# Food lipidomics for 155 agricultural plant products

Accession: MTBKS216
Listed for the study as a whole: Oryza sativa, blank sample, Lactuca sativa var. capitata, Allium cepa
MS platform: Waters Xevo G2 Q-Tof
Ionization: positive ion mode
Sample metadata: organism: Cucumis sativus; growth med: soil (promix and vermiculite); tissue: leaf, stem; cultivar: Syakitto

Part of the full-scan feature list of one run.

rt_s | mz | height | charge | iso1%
453 | 995.849 | 8.3e2 | - | -
453 | 881.751 | 7.0e2 | 1 | 34
453 | 897.543 | 3.8e2 | - | -
454 | 891.055 | 1.5e3 | 2 | 73
454 | 409.381 | 1.2e3 | - | -
454 | 392.285 | 7.1e2 | - | -
454 | 998.907 | 6.7e2 | - | -
454 | 829.696 | 6.0e2 | - | -
454 | 1049.881 | 4.5e2 | - | -
455 | 1009.842 | 1.4e3 | 1 | 65
455 | 706.650 | 1.2e3 | - | -
455 | 880.750 | 7.3e2 | - | -
455 | 427.385 | 6.9e2 | - | -
455 | 149.025 | 6.9e2 | - | -
455 | 155.116 | 4.8e2 | - | -
455 | 999.895 | 4.7e2 | - | -
455 | 347.272 | 4.7e2 | - | -
455 | 760.562 | 4.2e2 | - | -
455 | 746.592 | 3.6e2 | - | -
455 | 690.500 | 1.5e3 | - | -
455 | 894.541 | 1.0e3 | - | -
455 | 114.093 | 5.9e2 | - | -
455 | 892.562 | 5.0e2 | - | -
455 | 536.230 | 4.1e2 | - | -
455 | 458.383 | 3.5e2 | - | -
456 | 690.511 | 1.7e3 | 1 | 39
456 | 712.490 | 1.6e3 | 1 | 61
456 | 445.384 | 1.4e3 | - | -
456 | 778.536 | 9.9e2 | 1 | 44
456 | 630.588 | 9.8e2 | - | -
456 | 757.544 | 8.9e2 | - | -
456 | 575.497 | 4.2e2 | - | -
456 | 279.209 | 4.0e2 | - | -
457 | 766.689 | 1.0e3 | - | -
457 | 579.422 | 8.0e2 | - | -
457 | 792.560 | 7.4e2 | - | -
457 | 784.574 | 7.3e2 | - | -
457 | 745.591 | 6.7e2 | - | -
457 | 111.093 | 6.1e2 | - | -
457 | 580.424 | 5.8e2 | - | -
457 | 644.443 | 4.7e2 | - | -
457 | 754.669 | 4.5e2 | - | -
457 | 781.560 | 3.9e2 | - | -
457 | 544.500 | 3.5e2 | - | -
458 | 445.378 | 1.7e3 | - | -
458 | 147.930 | 1.6e3 | - | -
458 | 596.485 | 1.5e3 | 1 | 34
458 | 391.337 | 1.4e3 | - | -
458 | 188.957 | 1.3e3 | - | -
458 | 597.429 | 1.2e3 | 1 | 51
458 | 190.957 | 1.2e3 | - | -
458 | 551.423 | 1.1e3 | - | -
458 | 149.022 | 9.1e2 | - | -
458 | 758.567 | 8.7e2 | 1 | 53
458 | 325.285 | 8.1e2 | - | -
458 | 552.428 | 7.5e2 | - | -
458 | 643.429 | 7.4e2 | - | -
458 | 747.605 | 7.1e2 | 1 | 44
458 | 335.271 | 6.5e2 | - | -
458 | 929.813 | 6.0e2 | - | -
458 | 269.231 | 5.5e2 | - | -
458 | 952.771 | 5.2e2 | - | -
458 | 183.152 | 5.0e2 | - | -
458 | 573.484 | 4.2e2 | - | -
458 | 1543.201 | 3.7e2 | - | -
458 | 570.441 | 3.7e2 | - | -
458 | 391.331 | 1.4e3 | 1 | 17
458 | 754.686 | 1.3e3 | - | -
458 | 758.553 | 1.0e3 | - | -
458 | 457.376 | 1.0e3 | - | -
458 | 446.394 | 7.2e2 | - | -
458 | 543.484 | 6.8e2 | - | -
458 | 269.220 | 5.7e2 | - | -
458 | 255.209 | 5.5e2 | - | -
458 | 631.577 | 4.6e2 | - | -
458 | 207.162 | 4.3e2 | - | -
458 | 685.486 | 3.9e2 | - | -
459 | 149.931 | 1.6e3 | - | -
459 | 536.368 | 1.6e3 | - | -
459 | 595.448 | 1.5e3 | - | -
459 | 551.414 | 1.4e3 | - | -
459 | 755.690 | 1.0e3 | - | -
459 | 893.543 | 8.7e2 | - | -
459 | 413.315 | 7.9e2 | - | -
459 | 625.415 | 7.7e2 | - | -
459 | 137.135 | 5.7e2 | - | -
459 | 569.437 | 5.5e2 | - | -
459 | 776.711 | 5.4e2 | - | -
459 | 768.741 | 4.8e2 | - | -
459 | 693.435 | 4.0e2 | - | -
459 | 399.296 | 3.5e2 | - | -
461 | 714.501 | 1.3e3 | 1 | 28
461 | 764.630 | 1.3e3 | - | -
461 | 813.597 | 8.5e2 | - | -
461 | 889.543 | 7.2e2 | 2 | 94
461 | 870.624 | 6.9e2 | - | -
461 | 691.653 | 6.6e2 | - | -
461 | 757.567 | 6.5e2 | - | -
461 | 952.788 | 5.5e2 | - | -
463 | 882.757 | 1.6e3 | - | -
463 | 939.778 | 1.6e3 | - | -
463 | 765.635 | 1.1e3 | - | -
463 | 792.700 | 8.3e2 | - | -
465 | 170.133 | 1.1e3 | - | -
465 | 943.788 | 8.9e2 | - | -
465 | 884.757 | 7.5e2 | - | -
465 | 190.963 | 7.4e2 | - | -
465 | 1024.852 | 6.2e2 | - | -
466 | 391.287 | 1.5e3 | - | -
466 | 923.782 | 1.2e3 | - | -
466 | 1010.834 | 9.8e2 | - | -
466 | 279.156 | 5.4e2 | - | -
466 | 171.156 | 5.3e2 | - | -
466 | 125.110 | 5.3e2 | - | -
467 | 147.937 | 7.7e2 | - | -
467 | 995.327 | 7.0e2 | - | -
468 | 996.868 | 7.1e2 | - | -
469 | 818.712 | 1.0e3 | - | -
469 | 894.556 | 9.7e2 | - | -
469 | 149.936 | 8.3e2 | - | -
469 | 922.561 | 3.5e2 | - | -
470 | 787.584 | 1.3e3 | - | -
470 | 890.522 | 5.9e2 | - | -
472 | 712.488 | 1.4e3 | - | -
472 | 942.805 | 1.4e3 | - | -
472 | 893.527 | 1.1e3 | - | -
472 | 846.750 | 9.1e2 | - | -
472 | 155.123 | 5.3e2 | - | -
472 | 183.147 | 4.4e2 | - | -
472 | 716.512 | 4.1e2 | - | -
474 | 882.757 | 1.7e3 | - | -
474 | 883.746 | 1.0e3 | - | -
474 | 899.042 | 5.6e2 | - | -
474 | 575.500 | 3.5e2 | - | -
476 | 780.561 | 7.2e2 | - | -
476 | 806.706 | 5.5e2 | - | -
478 | 1037.864 | 8.8e2 | - | -
478 | 885.761 | 8.0e2 | - | -
478 | 1036.840 | 7.5e2 | - | -
478 | 409.385 | 7.5e2 | - | -
478 | 987.856 | 7.3e2 | - | -
478 | 128.111 | 7.3e2 | - | -
478 | 900.779 | 7.1e2 | - | -
478 | 111.096 | 5.4e2 | - | -
478 | 778.516 | 4.9e2 | - | -
478 | 745.587 | 3.5e2 | - | -
480 | 944.812 | 1.1e3 | - | -
480 | 756.562 | 1.0e3 | - | -
480 | 581.439 | 4.7e2 | - | -
480 | 139.127 | 4.7e2 | - | -
480 | 1038.882 | 4.6e2 | - | -
481 | 1036.875 | 1.0e3 | - | -
481 | 832.737 | 8.7e2 | - | -
481 | 647.673 | 8.1e2 | 1 | 47
481 | 926.803 | 5.4e2 | - | -
481 | 156.137 | 4.4e2 | - | -
481 | 158.154 | 3.7e2 | - | -
482 | 795.718 | 1.2e3 | - | -
482 | 924.819 | 7.3e2 | - | -
482 | 671.454 | 4.6e2 | - | -
483 | 199.175 | 4.0e2 | - | -
484 | 139.123 | 7.8e2 | - | -
484 | 925.777 | 4.5e2 | - | -
484 | 704.644 | 4.3e2 | - | -
484 | 170.131 | 1.2e3 | - | -
484 | 792.552 | 1.1e3 | - | -
484 | 1170.337 | 4.9e2 | - | -
484 | 171.146 | 4.7e2 | - | -
484 | 142.124 | 4.3e2 | - | -
484 | 758.582 | 4.2e2 | - | -
485 | 686.643 | 7.5e2 | 1 | 46
485 | 824.760 | 6.7e2 | - | -
485 | 392.286 | 6.0e2 | - | -
485 | 689.485 | 5.6e2 | - | -
485 | 858.759 | 5.5e2 | - | -
485 | 151.125 | 5.1e2 | - | -
485 | 199.169 | 4.7e2 | - | -
485 | 899.558 | 3.7e2 | - | -
486 | 641.588 | 1.5e3 | - | -
486 | 728.649 | 3.8e2 | - | -
486 | 888.070 | 3.7e2 | 2 | 80
487 | 924.797 | 1.7e3 | 1 | 86
487 | 699.635 | 1.6e3 | - | -
487 | 820.741 | 1.4e3 | 1 | 70
487 | 712.482 | 9.6e2 | - | -
487 | 756.723 | 6.9e2 | - | -
487 | 910.795 | 5.8e2 | - | -
487 | 783.725 | 1.2e3 | 1 | 41
487 | 279.160 | 5.9e2 | - | -
487 | 1026.870 | 5.6e2 | - | -
487 | 823.749 | 5.0e2 | - | -
487 | 1013.844 | 4.0e2 | - | -
488 | 778.546 | 1.1e3 | 1 | 30
488 | 690.508 | 9.9e2 | - | -
488 | 139.127 | 5.7e2 | - | -
488 | 553.434 | 5.7e2 | - | -
488 | 964.816 | 5.6e2 | - | -
488 | 1542.119 | 4.4e2 | - | -
489 | 794.711 | 9.9e2 | - | -
489 | 964.836 | 5.6e2 | - | -
